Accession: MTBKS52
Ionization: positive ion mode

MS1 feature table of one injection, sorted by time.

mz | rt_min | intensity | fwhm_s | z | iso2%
140.046 | 3.23 | 1.8e1 | 2 | - | -
115.965 | 3.23 | 1.6e1 | 13 | - | -
443.024 | 3.24 | 2.3e1 | 2 | - | -
113.061 | 3.24 | 1.2e1 | 3 | - | -
353.093 | 3.25 | 2.9e1 | 4 | - | -
110.021 | 3.28 | 8.1e0 | 4 | - | -
743.191 | 3.29 | 1.0e1 | 5 | - | -
359.236 | 3.31 | 4.6e1 | 5 | - | -
420.144 | 3.31 | 3.1e1 | 3 | - | -
259.115 | 3.31 | 7.0e0 | 3 | - | -
111.982 | 3.32 | 1.8e1 | 11 | - | -
156.966 | 3.33 | 1.9e1 | 6 | - | -
145.929 | 3.33 | 9.7e0 | 4 | - | -
143.958 | 3.34 | 9.1e0 | 6 | - | -
117.934 | 3.37 | 1.0e1 | 7 | - | -
158.004 | 3.37 | 3.0e1 | 24 | - | -
143.039 | 3.37 | 6.1e0 | 5 | - | -
743.186 | 3.39 | 1.2e1 | 6 | - | -
190.051 | 3.40 | 1.6e1 | 4 | - | -
100.506 | 3.40 | 1.1e1 | 7 | - | -
117.939 | 3.40 | 9.7e0 | 7 | - | -
552.244 | 3.41 | 1.8e1 | 3 | - | -
141.958 | 3.42 | 4.4e1 | 7 | - | -
599.153 | 3.42 | 2.8e1 | 4 | - | -
236.097 | 3.42 | 9.1e0 | 4 | - | -
159.978 | 3.42 | 7.1e0 | 5 | - | -
130.007 | 3.44 | 1.1e1 | 4 | - | -
236.946 | 3.44 | 8.1e0 | 6 | - | -
102.013 | 3.47 | 1.2e1 | 28 | - | -
279.138 | 3.50 | 2.7e1 | 3 | - | -
169.979 | 3.51 | 1.3e1 | 6 | - | -
583.157 | 3.51 | 1.3e1 | 5 | - | -
126.969 | 3.51 | 7.1e0 | 4 | - | -
141.962 | 3.52 | 4.3e1 | 9 | - | -
259.106 | 3.53 | 1.9e1 | 3 | - | -
130.160 | 3.53 | 1.0e1 | 4 | - | -
117.093 | 3.55 | 3.6e1 | 3 | - | -
263.136 | 3.55 | 1.2e1 | 4 | - | -
363.105 | 3.56 | 2.9e1 | 2 | - | -
325.146 | 3.56 | 1.5e1 | 3 | - | -
262.113 | 3.58 | 1.8e1 | 3 | - | -
171.993 | 3.58 | 1.2e1 | 7 | - | -
377.182 | 3.58 | 1.0e1 | 3 | - | -
744.219 | 3.58 | 7.4e0 | 3 | - | -
114.970 | 3.59 | 1.1e1 | 6 | - | -
171.997 | 3.59 | 1.1e1 | 5 | - | -
171.153 | 3.59 | 6.1e0 | 6 | - | -
112.016 | 3.60 | 1.3e1 | 8 | - | -
139.024 | 3.60 | 1.0e1 | 4 | - | -
154.975 | 3.60 | 9.1e0 | 5 | - | -
597.146 | 3.61 | 2.8e1 | 4 | - | -
636.077 | 3.61 | 2.1e1 | 5 | - | -
318.028 | 3.61 | 1.3e1 | 4 | - | -
143.958 | 3.61 | 1.0e1 | 7 | - | -
139.994 | 3.61 | 7.1e0 | 3 | - | -
1215.200 | 3.62 | 5.1e1 | 3 | - | -
338.546 | 3.62 | 2.9e1 | 3 | 1 | -
111.984 | 3.62 | 2.2e1 | 5 | - | -
680.077 | 3.63 | 3.2e1 | 4 | - | -
115.965 | 3.64 | 1.9e1 | 2 | - | -
437.177 | 3.64 | 2.6e1 | 6 | - | -
143.038 | 3.64 | 7.1e0 | 4 | - | -
102.015 | 3.65 | 1.3e1 | 4 | - | -
727.203 | 3.66 | 2.6e1 | 4 | - | -
130.007 | 3.66 | 1.6e1 | 8 | - | -
114.972 | 3.66 | 1.0e1 | 4 | - | -
467.121 | 3.67 | 4.4e1 | 5 | - | -
457.103 | 3.67 | 9.1e0 | 4 | - | -
186.958 | 3.70 | 3.3e1 | 11 | - | -
112.953 | 3.70 | 7.2e0 | 7 | - | -
154.996 | 3.70 | 1.4e1 | 6 | - | -
655.178 | 3.70 | 7.1e0 | 3 | - | -
111.520 | 3.70 | 7.1e0 | 4 | - | -
142.963 | 3.71 | 1.0e1 | 4 | - | -
403.154 | 3.71 | 8.1e0 | 6 | - | -
169.978 | 3.72 | 1.2e1 | 5 | - | -
182.982 | 3.72 | 9.9e0 | 4 | - | -
112.962 | 3.73 | 1.6e1 | 5 | - | -
744.191 | 3.73 | 8.1e0 | 3 | - | -
438.184 | 3.74 | 1.3e1 | 4 | - | -
117.932 | 3.74 | 9.1e0 | 7 | - | -
100.013 | 3.74 | 7.1e0 | 5 | - | -
158.005 | 3.75 | 2.5e1 | 7 | - | -
112.019 | 3.75 | 1.3e1 | 6 | - | -
111.020 | 3.76 | 3.7e1 | 32 | - | -
245.189 | 3.78 | 2.7e1 | 3 | - | -
111.987 | 3.78 | 2.1e1 | 6 | - | -
112.958 | 3.78 | 1.3e1 | 5 | - | -
743.197 | 3.80 | 2.8e1 | 3 | - | -
126.963 | 3.80 | 6.1e0 | 6 | - | -
634.059 | 3.81 | 4.9e1 | 3 | - | -
681.076 | 3.81 | 3.7e1 | 5 | - | -
407.162 | 3.81 | 2.5e1 | 4 | - | -
924.630 | 3.81 | 2.0e1 | 2 | - | -
318.030 | 3.82 | 2.5e1 | 6 | - | -
583.336 | 3.82 | 2.1e1 | 4 | - | -
604.121 | 3.82 | 1.4e1 | 3 | - | -
581.475 | 3.83 | 6.1e0 | 4 | - | -
100.508 | 3.84 | 1.0e1 | 3 | - | -
727.203 | 3.85 | 4.5e1 | 5 | - | -
115.965 | 3.86 | 1.3e1 | 6 | - | -
634.566 | 3.86 | 2.5e1 | 5 | - | -
651.112 | 3.86 | 9.1e0 | 3 | - | -
1162.279 | 3.87 | 5.2e1 | 2 | - | -
597.144 | 3.87 | 3.9e1 | 4 | - | -
207.137 | 3.87 | 2.6e1 | 3 | - | -
154.985 | 3.88 | 1.2e1 | 4 | - | -
629.124 | 3.88 | 1.1e1 | 4 | - | -
1199.243 | 3.89 | 3.3e1 | 3 | - | -
588.134 | 3.89 | 1.2e1 | 4 | - | -
302.209 | 3.89 | 6.1e0 | 4 | - | -
592.110 | 3.90 | 3.5e1 | 2 | - | -
1183.230 | 3.90 | 2.7e1 | 3 | - | -
1182.217 | 3.90 | 2.0e1 | 4 | - | -
618.563 | 3.90 | 8.1e0 | 2 | - | -
130.006 | 3.91 | 9.1e0 | 4 | - | -
110.023 | 3.91 | 1.0e1 | 4 | - | -
633.133 | 3.93 | 4.8e1 | 3 | - | -
333.034 | 3.93 | 2.3e1 | 5 | - | -
615.592 | 3.93 | 2.2e1 | 4 | - | -
1245.259 | 3.93 | 1.5e1 | 3 | - | -
627.151 | 3.94 | 4.3e1 | 4 | - | -
663.079 | 3.94 | 2.5e1 | 4 | - | -
102.013 | 3.94 | 9.7e0 | 10 | - | -
325.050 | 3.94 | 9.1e0 | 3 | - | -
758.198 | 3.94 | 9.1e0 | 3 | - | -
662.089 | 3.95 | 1.6e1 | 5 | - | -
545.046 | 3.96 | 3.3e1 | 6 | - | -
757.212 | 3.97 | 4.3e1 | 3 | - | -
110.019 | 3.97 | 8.1e0 | 4 | - | -
100.508 | 3.97 | 7.1e0 | 5 | - | -
186.959 | 3.98 | 4.1e1 | 6 | - | -
158.003 | 3.98 | 2.7e1 | 9 | - | -
143.957 | 3.98 | 1.2e1 | 4 | - | -
128.954 | 3.99 | 4.8e1 | 14 | - | -
111.522 | 3.99 | 7.1e0 | 5 | - | -
112.015 | 4.01 | 2.1e1 | 3 | - | -
145.935 | 4.01 | 1.9e1 | 6 | - | -
169.977 | 4.01 | 1.4e1 | 6 | - | -
139.025 | 4.01 | 7.1e0 | 4 | - | -
115.968 | 4.02 | 1.7e1 | 10 | - | -
207.142 | 4.02 | 1.4e1 | 4 | - | -
156.967 | 4.02 | 1.1e1 | 4 | - | -
111.019 | 4.02 | 2.9e1 | 10 | - | -
337.059 | 4.03 | 3.2e1 | 6 | - | -
114.972 | 4.03 | 7.1e0 | 4 | - | -
111.984 | 4.04 | 1.8e1 | 8 | - | -
112.017 | 4.04 | 1.6e1 | 8 | - | -
155.068 | 4.04 | 1.5e1 | 3 | - | -
595.170 | 4.07 | 4.5e1 | 5 | - | -
171.996 | 4.07 | 1.1e1 | 3 | - | -
549.150 | 4.07 | 8.1e0 | 4 | - | -
588.149 | 4.07 | 7.1e0 | 3 | - | -
143.959 | 4.08 | 1.2e1 | 3 | - | -
436.011 | 4.09 | 4.7e1 | 4 | - | -
581.152 | 4.10 | 2.7e1 | 4 | - | -
1068.123 | 4.11 | 5.1e1 | 4 | - | -
610.264 | 4.12 | 3.6e1 | 3 | - | -
115.962 | 4.12 | 1.1e1 | 4 | - | -
358.006 | 4.12 | 6.1e0 | 5 | - | -
610.123 | 4.13 | 7.1e0 | 4 | - | -
114.970 | 4.13 | 9.1e0 | 5 | - | -
151.041 | 4.14 | 5.0e1 | 3 | - | -
100.510 | 4.14 | 8.9e0 | 3 | - | -
610.257 | 4.17 | 5.2e1 | 3 | - | -
591.603 | 4.17 | 4.6e1 | 3 | - | -
584.111 | 4.17 | 1.4e1 | 3 | - | -
957.124 | 4.17 | 1.2e1 | 4 | - | -
1747.356 | 4.18 | 2.2e1 | 2 | - | -
569.149 | 4.19 | 2.7e1 | 4 | - | -
619.564 | 4.19 | 9.1e0 | 3 | - | -
303.152 | 4.19 | 8.1e0 | 4 | - | -
311.039 | 4.19 | 1.6e1 | 4 | - | -
110.017 | 4.19 | 1.2e1 | 9 | - | -
159.966 | 4.20 | 1.2e1 | 7 | - | -
155.073 | 4.21 | 9.1e0 | 3 | - | -
141.960 | 4.22 | 4.5e1 | 23 | - | -
111.983 | 4.22 | 1.9e1 | 9 | - | -
100.507 | 4.22 | 9.9e0 | 5 | - | -
145.926 | 4.23 | 1.6e1 | 13 | - | -
158.006 | 4.24 | 2.7e1 | 4 | - | -
111.019 | 4.24 | 3.7e1 | 11 | - | -
610.260 | 4.24 | 3.5e1 | 4 | - | -
128.950 | 4.25 | 5.0e1 | 11 | - | -
186.960 | 4.26 | 3.5e1 | 11 | - | -
237.190 | 4.26 | 3.4e1 | 3 | - | -
115.963 | 4.26 | 1.0e1 | 4 | - | -
158.002 | 4.27 | 2.5e1 | 14 | - | -
168.069 | 4.27 | 1.5e1 | 3 | - | -
186.956 | 4.28 | 3.0e1 | 4 | - | -
1245.234 | 4.30 | 4.1e1 | 3 | - | -
694.095 | 4.30 | 1.5e1 | 4 | - | -
619.122 | 4.30 | 3.6e1 | 3 | - | -
946.654 | 4.30 | 1.7e1 | 2 | - | -
738.082 | 4.30 | 1.6e1 | 2 | - | -
487.020 | 4.30 | 1.0e1 | 3 | - | -
540.598 | 4.30 | 9.1e0 | 2 | - | -
918.366 | 4.30 | 8.1e0 | 5 | - | -
633.126 | 4.31 | 2.0e1 | 5 | - | -
317.063 | 4.32 | 9.5e0 | 5 | - | -
